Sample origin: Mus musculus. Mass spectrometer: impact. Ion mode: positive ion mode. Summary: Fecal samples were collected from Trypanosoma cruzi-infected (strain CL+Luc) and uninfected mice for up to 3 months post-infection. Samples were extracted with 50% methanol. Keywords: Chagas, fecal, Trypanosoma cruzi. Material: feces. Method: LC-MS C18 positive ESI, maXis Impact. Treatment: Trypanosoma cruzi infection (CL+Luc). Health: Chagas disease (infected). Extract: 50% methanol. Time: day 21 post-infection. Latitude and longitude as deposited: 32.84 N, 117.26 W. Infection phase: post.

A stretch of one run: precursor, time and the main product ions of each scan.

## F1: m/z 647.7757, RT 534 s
87.0496,7227
115.0813,5132
117.0964,10000
133.0881,5469
157.1245,4690
175.1369,7563
233.1767,4585
410.1427,4766
644.7484,5908
645.4161,4377

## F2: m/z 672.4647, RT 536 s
117.0957,4890
133.0903,2314
175.1365,4241
614.7521,3381
615.0737,2461
669.4399,4304
669.9498,2617
670.4520,9360
670.7050,5454
670.9553,10000

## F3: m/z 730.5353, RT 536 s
108.0914,4451
117.0965,5894
157.1264,2712
175.1367,3513
233.1787,2629
727.4658,5688
727.8024,5972
728.1337,4517
728.4790,10000
728.9891,8057

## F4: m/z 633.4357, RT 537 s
99.0866,4558
103.0422,4465
115.0807,4170
117.0959,10000
157.1274,3025
175.1364,8931
389.2535,4097
447.2914,2988
630.0739,6108
630.4077,4558

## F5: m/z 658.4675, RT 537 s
99.0859,6450
117.0958,10000
133.0912,6436
157.1271,5415
175.1370,7368
233.1780,5415
389.2538,5044
447.2989,4771
655.4336,5347
656.7464,5449

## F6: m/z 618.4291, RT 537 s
117.0952,8301
175.1380,6577
233.1790,4351
447.2950,3555
477.9993,5171
540.0092,10000
558.0169,4934
615.3794,4961
615.7278,3740
616.0637,7080

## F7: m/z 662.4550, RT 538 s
117.0951,1219
175.1369,1877
389.2554,1517
659.0798,2166
659.4339,10000
659.6965,3438
659.7667,8081
659.9440,2026
660.1031,7251
660.4421,3438

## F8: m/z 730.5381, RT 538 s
108.0905,4292
117.0961,4614
157.1273,3132
175.1373,5889
233.1783,2891
727.4650,9248
727.7975,10000
728.1372,9014
728.4797,6958
728.9854,4844

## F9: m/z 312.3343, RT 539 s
88.0813,1642
98.0662,490
121.0332,490
310.3120,469
312.3298,10000

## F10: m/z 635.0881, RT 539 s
115.0806,5563
117.0960,7679
157.1274,4233
175.1367,8034
389.2509,6272
407.1910,4400
447.2932,10000
505.3331,4290
534.3167,4343
563.3813,6309

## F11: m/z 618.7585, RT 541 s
117.0962,8623
175.1379,6362
313.1975,5186
389.2537,7021
447.2931,6069
540.0053,10000
563.3783,4387
615.4016,7603
615.7401,9897
616.4070,4167

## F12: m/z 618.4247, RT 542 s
117.0966,3987
175.1377,4150
389.2559,4441
447.2917,3069
505.3346,2371
540.0080,4114
595.3357,1980
615.4042,10000
615.7403,8130
616.0804,2878

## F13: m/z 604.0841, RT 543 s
87.0479,5615
117.0963,6870
157.1242,5078
175.1376,6255
389.2520,6694
447.2992,10000
490.2963,5742
505.3393,6870
601.0691,9258
601.3925,7563

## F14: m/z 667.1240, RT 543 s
99.0855,5625
103.0426,5957
115.0794,5391
117.0962,10000
157.1267,5215
175.1366,5312
447.2928,5977
664.0890,5801
664.4307,8672
665.4149,6562

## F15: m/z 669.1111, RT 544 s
87.0499,9143
99.0859,7430
115.0810,4049
117.0958,10000
133.0904,6062
157.1263,8260
175.1380,6464
403.2326,4185
505.3259,5791
665.4132,4371

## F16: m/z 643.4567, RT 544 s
117.0950,10000
133.0931,4265
175.1380,4504
233.1774,4131
389.2555,4607
447.2952,6484
505.3285,3960
640.0814,8564
640.4122,7285
640.9200,4727

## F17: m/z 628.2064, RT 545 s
223.0674,5708
225.0471,2686
285.0129,4578
299.0646,5854
300.0662,1556
355.0725,10000
356.0728,3608
357.0717,2010
359.0311,2610
371.1034,2062

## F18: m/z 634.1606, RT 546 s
175.1364,4837
223.0673,5740
300.0662,3516
301.0651,3691
355.0742,3419
356.0732,5633
357.0728,10000
358.0705,9167
630.7520,8930
631.0793,4309

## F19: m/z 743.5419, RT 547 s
99.0851,5317
117.0963,10000
175.1368,9663
438.2942,6191
447.2940,8452
505.3361,5762
563.3740,5864
621.4191,5347
679.4645,6167
737.5063,7197

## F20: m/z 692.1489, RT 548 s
87.0494,5557
115.0809,5298
117.0963,10000
133.0903,5000
175.1362,8999
233.1787,4556
447.2946,4333
505.3371,5166
563.3739,3870
688.7822,3853

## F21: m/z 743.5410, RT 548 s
117.0966,8076
175.1386,8789
438.2910,6816
447.2950,10000
467.3082,6689
496.3328,6753
505.3378,6753
563.3798,6641
621.4165,7788
737.5032,7075

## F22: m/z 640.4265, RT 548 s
87.0497,10000
108.0895,2914
115.0801,3406
117.0957,7578
157.1275,3337
175.1380,3324
233.1749,3207
389.2533,3160
638.3837,5137
638.7161,3819

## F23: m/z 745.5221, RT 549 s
117.0962,2242
157.1268,1599
175.1368,1935
438.2883,1976
447.2925,1767
467.3115,2373
496.3321,1886
505.3365,1772
737.5086,1745
745.5167,10000

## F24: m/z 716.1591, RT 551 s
89.0641,4392
99.0851,5698
115.0815,6787
117.0958,10000
175.1364,7715
233.1774,4065
447.2862,3992
505.3371,4973
563.3741,5518
712.7940,4919

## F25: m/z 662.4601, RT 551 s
99.0854,2942
117.0951,5918
157.1273,2434
175.1373,3992
389.2518,2454
505.3381,2576
659.4391,10000
659.6948,5449
659.9423,5742
660.1984,6040

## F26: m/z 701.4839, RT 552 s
87.0496,4678
115.0806,5381
117.0956,6470
133.0909,4233
175.1368,10000
184.0777,8022
233.1754,6006
698.4446,4529
699.4446,5303
699.9788,6064

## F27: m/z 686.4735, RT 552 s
87.0498,4453
117.0961,9229
157.1266,4607
175.1367,6318
389.2542,3696
683.4396,7983
683.7784,6289
684.1053,5771
684.4406,10000
684.9615,5068

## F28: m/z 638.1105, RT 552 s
87.0501,3921
117.0949,4114
175.1376,2981
389.2505,1992
447.2933,3083
563.3764,2227
634.7504,7104
635.0880,10000
635.4176,5361
635.7594,2262

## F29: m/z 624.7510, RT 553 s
117.0964,826
175.1374,792
355.0732,726
389.2511,656
477.9915,524
505.3350,555
540.0131,883
621.4166,605
622.0300,10000
623.0323,1864

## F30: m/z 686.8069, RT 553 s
87.0485,5073
103.0448,4380
117.0965,10000
175.1365,5474
683.4421,5220
683.7739,5142
684.0976,4448
684.4495,6963
684.7225,4673
685.2171,6406

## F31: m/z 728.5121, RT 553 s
108.0919,4480
115.0803,4648
117.0961,10000
157.1271,4980
175.1370,8422
233.1773,3842
389.2526,5083
447.2943,4320
505.3350,4165
726.8009,4457

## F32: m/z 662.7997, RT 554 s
117.0953,4585
175.1378,2839
389.2536,2273
447.2911,3552
505.3335,2654
659.4370,8076
659.6958,10000
659.7635,2769
659.9458,6865
660.1945,2683

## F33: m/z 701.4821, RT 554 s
117.0955,8071
133.0900,4771
175.1377,6743
177.1151,3730
184.0774,7158
649.7625,3196
698.4561,10000
698.7858,4451
699.1075,3684
699.4428,3792

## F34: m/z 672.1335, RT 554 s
99.0853,2415
115.0801,2415
117.0954,7598
133.0899,2939
175.1362,2949
233.1779,2354
669.0979,4031
669.4337,10000
669.9359,6514
670.4436,8618

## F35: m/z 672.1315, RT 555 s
87.0486,1251
115.0791,1696
117.0952,1731
157.1271,1283
175.1379,1771
669.0944,1696
669.4316,10000
669.7638,1265
669.9360,5918
670.4362,5679

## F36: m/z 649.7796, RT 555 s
87.0486,4623
117.0953,7897
133.0904,5499
157.1262,4692
175.1359,10000
233.1779,4972
447.2919,6303
505.3386,6077
563.3767,5832
647.4355,4027

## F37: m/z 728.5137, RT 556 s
108.0910,3662
115.0804,4740
117.0966,10000
157.1271,4660
175.1385,6672
233.1793,4355
447.2938,4438
505.3342,4528
563.3808,3323
726.7975,4313

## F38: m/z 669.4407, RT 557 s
87.0495,1197
99.0866,1293
117.0960,1231
175.1363,1160
389.2527,606
447.2930,743
563.3795,618
666.0887,748
666.4252,861
669.4317,10000

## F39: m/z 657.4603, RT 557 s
87.0490,10000
99.0864,9377
117.0958,8229
157.1274,7893
175.1353,7579
396.2444,6587
447.2916,8830
654.0917,6197
654.4228,7134
655.0854,6874

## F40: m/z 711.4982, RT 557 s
99.0854,3752
115.0797,3518
117.0956,10000
133.0910,5713
157.1278,4155
175.1367,8877
177.1167,4070
233.1799,4004
707.9838,3669
708.4647,4639

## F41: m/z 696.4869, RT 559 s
87.0490,4211
99.0862,3696
108.0906,3037
115.0805,3611
117.0957,10000
133.0902,5703
175.1360,5371
233.1760,2937
449.2774,2866
693.4457,5586

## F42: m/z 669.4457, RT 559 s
87.0497,9665
115.0798,5300
117.0959,9009
133.0902,5877
175.1368,10000
233.1772,6662
447.2877,7461
505.3370,5877
666.4218,9458
667.0770,5763

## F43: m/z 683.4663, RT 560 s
99.0839,7278
117.0954,10000
133.0904,5673
157.1270,4944
175.1382,9857
233.1781,5350
447.2911,5040
505.3311,4327
681.4312,7880
681.7033,5818

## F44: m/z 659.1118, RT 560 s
115.0810,6979
117.0957,10000
175.1366,7496
389.2516,7513
447.2938,5985
505.3338,5851
512.3194,5660
563.3751,5334
621.4224,6098
657.4307,5621

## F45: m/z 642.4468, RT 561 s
115.0786,4790
117.0957,9487
175.1361,7598
233.1765,5894
389.2526,5039
447.2965,6494
505.3325,6729
621.4252,4836
640.4113,10000
640.9143,6045

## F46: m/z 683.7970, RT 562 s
99.0859,6079
115.0819,5281
117.0966,10000
133.0912,5266
157.1270,4616
175.1379,8971
389.2519,4766
447.2951,5733
621.4189,4660
629.0938,6688

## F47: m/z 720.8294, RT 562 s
87.0496,4868
117.0963,6621
133.0914,5161
157.1268,3604
175.1368,5503
717.4610,4175
717.9780,5825
718.1309,3723
718.2327,8311
718.4836,10000

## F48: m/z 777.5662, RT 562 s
99.0863,4033
108.0912,3170
115.0800,3476
117.0957,10000
157.1271,5469
175.1374,5649
186.1277,3084
233.1787,3553
496.3301,3212
722.4684,4353

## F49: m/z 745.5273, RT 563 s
99.0865,6164
117.0958,10000
175.1367,8342
233.1788,4688
389.2522,5286
438.2921,5159
447.2958,6008
467.3115,4587
563.3767,4834
621.4183,5021

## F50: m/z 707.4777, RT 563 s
87.0490,8357
99.0855,4712
117.0955,10000
133.0907,4606
175.1388,5731
184.0781,5555
447.2854,4125
683.4490,4499
683.7878,5283
699.4305,4053

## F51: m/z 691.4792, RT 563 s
87.0496,4189
99.0855,4331
103.0440,4072
115.0803,3271
117.0958,10000
133.0919,3909
175.1359,6187
688.1110,3542
688.4492,5801
688.7800,4243

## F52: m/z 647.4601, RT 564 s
117.0972,2375
175.1366,2174
233.1779,1412
409.2672,1417
644.0837,8198
644.4200,10000
644.7563,5493
645.0901,3323
645.4226,1432
645.4946,2537

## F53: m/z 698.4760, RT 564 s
87.0492,2429
99.0863,1690
115.0804,1796
117.0962,2424
133.0904,1991
175.1374,1714
695.9723,6036
696.2198,10000
696.4645,4206
696.7261,4003

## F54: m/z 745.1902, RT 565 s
99.0857,1382
117.0961,2837
175.1367,1772
447.2941,1754
467.3085,1332
563.3774,1256
621.4193,1385
679.4586,1306
737.4996,1323
745.1813,10000

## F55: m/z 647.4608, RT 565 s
117.0962,3923
133.0907,2766
157.1269,3623
175.1389,2942
438.2892,3215
644.0886,8394
644.4234,10000
644.7551,8853
645.0921,3418
645.4862,3047

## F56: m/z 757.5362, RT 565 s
99.0859,5088
117.0958,10000
175.1373,7186
389.2510,4595
447.2936,6116
467.3126,4387
505.3377,5961
563.3735,5291
621.4219,4559
679.4647,4660

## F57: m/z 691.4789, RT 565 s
87.0499,10000
115.0809,5825
117.0952,5918
157.1279,2949
175.1365,7168
233.1767,4551
447.2960,2830
688.1096,5601
688.4426,3525
689.4520,3113

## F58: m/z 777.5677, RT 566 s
115.0805,3771
117.0954,8411
157.1268,6154
175.1372,10000
233.1780,4922
389.2520,4309
438.2894,4222
447.2912,4222
679.4603,4548
693.9942,4752

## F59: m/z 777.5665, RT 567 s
99.0866,4217
117.0956,8789
157.1273,4217
175.1374,10000
233.1791,4646
402.2628,4045
447.2944,3917
460.2999,4166
505.3418,4528
518.3448,4235

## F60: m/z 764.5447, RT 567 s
117.0965,6581
175.1368,7790
438.2924,5494
447.2945,4629
467.3144,4292
496.3325,5551
505.3353,4753
761.5045,7509
761.8344,10000
762.1705,7285
